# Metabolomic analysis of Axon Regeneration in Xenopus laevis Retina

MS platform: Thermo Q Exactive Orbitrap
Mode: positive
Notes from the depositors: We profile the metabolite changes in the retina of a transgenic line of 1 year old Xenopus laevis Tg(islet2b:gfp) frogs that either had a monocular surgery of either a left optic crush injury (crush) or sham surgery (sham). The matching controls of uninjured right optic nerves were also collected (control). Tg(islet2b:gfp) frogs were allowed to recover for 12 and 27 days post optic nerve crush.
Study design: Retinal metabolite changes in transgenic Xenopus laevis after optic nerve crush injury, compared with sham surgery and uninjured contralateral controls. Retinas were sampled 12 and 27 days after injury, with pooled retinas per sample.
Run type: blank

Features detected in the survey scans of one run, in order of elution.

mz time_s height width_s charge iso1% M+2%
310.9858 616 3.8e4 3 - - -
277.1137 616 3.8e4 5 1 19 -
305.1565 616 3.7e4 5 - - -
261.1305 616 3.6e4 5 1 13 13
229.1408 616 3.6e4 5 1 13 -
300.1131 616 3.4e4 3 - - -
327.2500 616 3.2e4 5 - - -
371.2398 616 3.1e4 5 1 27 -
241.0492 616 3.1e4 3 1 11 -
232.0489 616 3.0e4 4 - - -
83.0609 616 2.9e4 3 - - -
226.9511 616 2.7e4 2 - - -
213.0180 616 2.6e4 3 - - -
349.1827 616 2.5e4 5 - - -
257.1355 616 2.4e4 5 - - -
387.0865 616 2.4e4 5 - - -
185.0232 616 2.3e4 3 - - -
113.1075 620 1.0e5 3 - - -
74.0970 625 3.2e5 3 1 7 -
278.0667 625 2.2e4 5 2 31 -
204.2261 626 2.6e5 5 1 6 -
313.1980 626 2.5e5 7 1 17 -
208.0391 626 1.7e5 4 1 8 -
305.1477 626 1.7e5 4 1 10 34
331.2085 626 1.5e5 7 1 17 -
113.1075 626 1.5e5 3 1 8 -
167.0126 626 9.9e4 5 1 4 -
265.1444 626 8.4e4 5 1 13 44
263.0885 626 7.7e4 7 1 19 4
319.1633 626 6.8e4 4 1 14 35
227.0336 626 6.1e4 5 1 7 -
105.0426 626 6.1e4 5 - - -
296.9702 626 5.1e4 5 - - -
353.1447 626 5.1e4 9 1 31 -
217.1044 626 4.8e4 3 1 9 -
181.0282 626 4.4e4 4 - - -
222.0547 626 4.2e4 5 - - -
305.1565 626 3.9e4 5 1 12 -
204.2199 626 3.4e4 4 1 14 -
277.1137 626 3.3e4 4 1 19 -
271.1511 626 3.3e4 7 1 15 -
102.1280 626 3.2e4 4 1 7 -
300.1131 626 2.8e4 4 1 12 57
229.1407 626 2.8e4 4 1 10 -
310.9858 626 2.7e4 5 - - -
232.0489 626 2.5e4 5 - - -
371.2398 626 2.4e4 10 - - -
226.9511 626 2.4e4 3 - - -
349.1827 626 2.3e4 8 1 14 -
241.0492 626 2.3e4 5 - - -
273.1667 627 5.7e5 5 1 14 1
279.0929 627 2.4e5 5 1 19 1
144.9820 627 1.9e5 5 1 5 49
222.1697 627 1.8e5 3 1 9 -
308.2426 627 1.4e5 5 1 20 -
250.2009 627 1.1e5 3 1 12 -
251.1849 627 1.0e5 3 1 11 -
352.1819 627 8.4e4 5 1 29 2
215.1251 627 8.1e4 3 1 9 -
296.2427 627 6.7e4 5 1 15 -
130.1590 627 6.4e4 5 1 10 -
268.2114 627 6.3e4 5 1 15 -
127.1230 627 6.3e4 4 1 10 -
255.1562 627 6.1e4 3 1 14 -
196.2058 627 5.7e4 5 1 15 -
336.2738 627 5.3e4 5 1 16 -
182.1902 627 5.0e4 5 1 14 -
284.3307 627 4.9e4 5 1 21 -
324.1506 627 4.8e4 5 1 17 -
129.1386 627 4.2e4 3 1 8 -
111.0919 627 4.1e4 5 1 11 -
278.2321 627 3.9e4 3 1 15 -
326.2532 627 3.8e4 5 1 14 9
341.2657 627 3.6e4 4 1 19 -
125.1074 627 3.6e4 5 1 8 -
227.1250 627 3.2e4 4 1 10 -
261.1305 627 3.1e4 5 1 12 14
210.1697 627 3.1e4 3 1 8 -
315.1773 627 3.1e4 7 1 14 -
224.1853 627 2.9e4 5 1 11 -
291.2160 627 2.7e4 4 1 13 -
355.2813 627 2.5e4 3 1 22 -
350.3259 627 2.4e4 4 1 17 -
387.0865 627 2.4e4 6 1 27 -
336.3102 627 2.3e4 4 1 22 -
257.1355 627 2.3e4 4 1 16 -
327.2500 627 2.2e4 4 1 15 -
233.1744 627 2.2e4 3 1 15 -
74.0970 628 5.3e5 6 - - -
83.0609 629 3.9e4 3 - - -
308.2426 636 1.0e5 3 - - -
352.1819 636 7.8e4 6 - - -
102.1281 636 2.2e4 5 - - -
144.9820 637 1.7e5 2 1 3 48
208.0391 637 1.4e5 5 1 9 -
167.0126 637 1.0e5 4 - - -
215.1251 637 7.9e4 3 - - -
265.1444 637 6.8e4 3 1 11 49
227.0336 637 5.5e4 5 1 8 -
105.0426 637 4.4e4 5 - - -
296.9702 637 4.1e4 5 - - -
181.0282 637 3.9e4 3 - - -
324.1506 637 3.8e4 6 1 19 -
222.0547 637 3.2e4 3 - - -
310.9857 637 2.5e4 3 - - -
273.1667 639 7.0e5 3 1 13 1
313.1980 639 3.2e5 6 1 17 -
279.0929 639 2.2e5 3 1 17 2
331.2085 639 2.2e5 6 1 17 -
113.1075 639 1.8e5 3 1 7 -
222.1697 639 1.6e5 2 1 11 -
305.1477 639 1.5e5 3 1 10 35
250.2009 639 9.5e4 3 1 15 -
263.0885 639 9.3e4 6 1 21 -
251.1849 639 9.0e4 3 1 13 -
255.1562 639 8.0e4 3 1 11 -
127.1230 639 7.0e4 4 - - -
130.1590 639 6.4e4 3 1 8 -
353.1447 639 6.4e4 6 1 25 4
296.2427 639 6.3e4 3 1 16 -
196.2058 639 6.1e4 3 1 13 -
268.2114 639 6.0e4 3 - - -
284.3307 639 5.2e4 3 1 18 -
217.1044 639 5.0e4 3 - - -
319.1633 639 4.8e4 6 - - -
336.2738 639 4.7e4 6 1 17 -
182.1902 639 4.7e4 3 - - -
125.1074 639 4.7e4 3 - - -
305.1565 639 4.6e4 6 1 11 -
341.2657 639 4.3e4 3 1 16 -
111.0919 639 4.3e4 3 - - -
271.1511 639 3.8e4 6 1 14 15
315.1773 639 3.7e4 3 1 14 -
227.1250 639 3.6e4 3 1 10 -
261.1305 639 3.6e4 6 1 13 -
277.1136 639 3.6e4 6 1 21 -
326.2532 639 3.6e4 3 - - -
278.2322 639 3.6e4 6 1 15 -
371.2398 639 3.5e4 6 1 20 -
355.2813 639 3.2e4 3 1 22 -
229.1407 639 3.2e4 3 - - -
327.2500 639 3.1e4 5 1 20 -
129.1386 639 3.1e4 3 - - -
257.1355 639 2.9e4 4 - - -
349.1827 639 2.8e4 6 1 16 -
387.0865 639 2.8e4 3 - - -
291.2160 639 2.7e4 3 1 16 -
300.1132 639 2.7e4 5 - - -
204.2199 639 2.6e4 3 - - -
224.1853 639 2.5e4 4 - - -
259.1512 639 2.4e4 3 - - -
350.3259 639 2.3e4 3 - - -
210.1697 639 2.2e4 3 - - -
336.3102 639 2.2e4 6 1 19 -
301.1617 639 2.1e4 3 - - -
321.1588 639 2.1e4 6 - - -
337.1458 639 2.1e4 4 1 20 -
79.9903 646 3.8e4 3 - - -
313.1980 647 2.8e5 8 1 15 1
331.2086 647 2.3e5 3 1 16 1
113.1076 647 1.6e5 3 1 8 -
208.0392 647 1.3e5 3 1 8 -
222.1698 647 9.7e4 3 1 10 -
144.9820 647 8.4e4 5 - - -
305.1478 647 8.1e4 3 1 12 39
83.0609 647 7.8e4 3 - - -
102.1281 647 7.4e4 3 1 6 -
167.0127 647 7.2e4 3 1 6 -
263.0886 647 6.2e4 3 1 16 4
250.2010 647 6.0e4 3 - - -
215.1252 647 6.0e4 3 - - -
127.1230 647 5.4e4 3 - - -
227.0337 647 4.8e4 3 - - -
284.3308 647 4.6e4 3 1 19 -
90.0918 647 4.5e4 3 - - -
353.1448 647 4.5e4 9 1 26 -
111.0919 647 4.4e4 3 1 7 -
268.2115 647 4.3e4 3 - - -
255.1563 647 4.3e4 3 1 13 -
75.1004 647 4.3e4 3 - - -
196.2058 647 4.2e4 3 - - -
146.9802 647 4.1e4 5 - - -
296.9704 647 4.0e4 3 - - -
326.2533 647 3.7e4 3 - - -
371.2399 647 3.5e4 8 1 17 -
217.1045 647 3.4e4 3 - - -
104.1073 647 3.3e4 3 - - -
271.1512 647 3.3e4 3 - - -
305.1566 647 3.1e4 3 1 11 -
261.1306 647 2.9e4 3 1 12 -
222.0548 647 2.8e4 3 - - -
319.1634 647 2.8e4 3 1 9 36
117.1388 647 2.7e4 3 - - -
341.2658 647 2.7e4 3 - - -
97.0764 647 2.6e4 3 - - -
103.1233 647 2.6e4 3 - - -
277.1137 647 2.5e4 3 1 25 -
106.0460 647 2.4e4 4 - - -
227.1251 647 2.2e4 3 - - -
349.1828 647 2.2e4 3 1 12 -
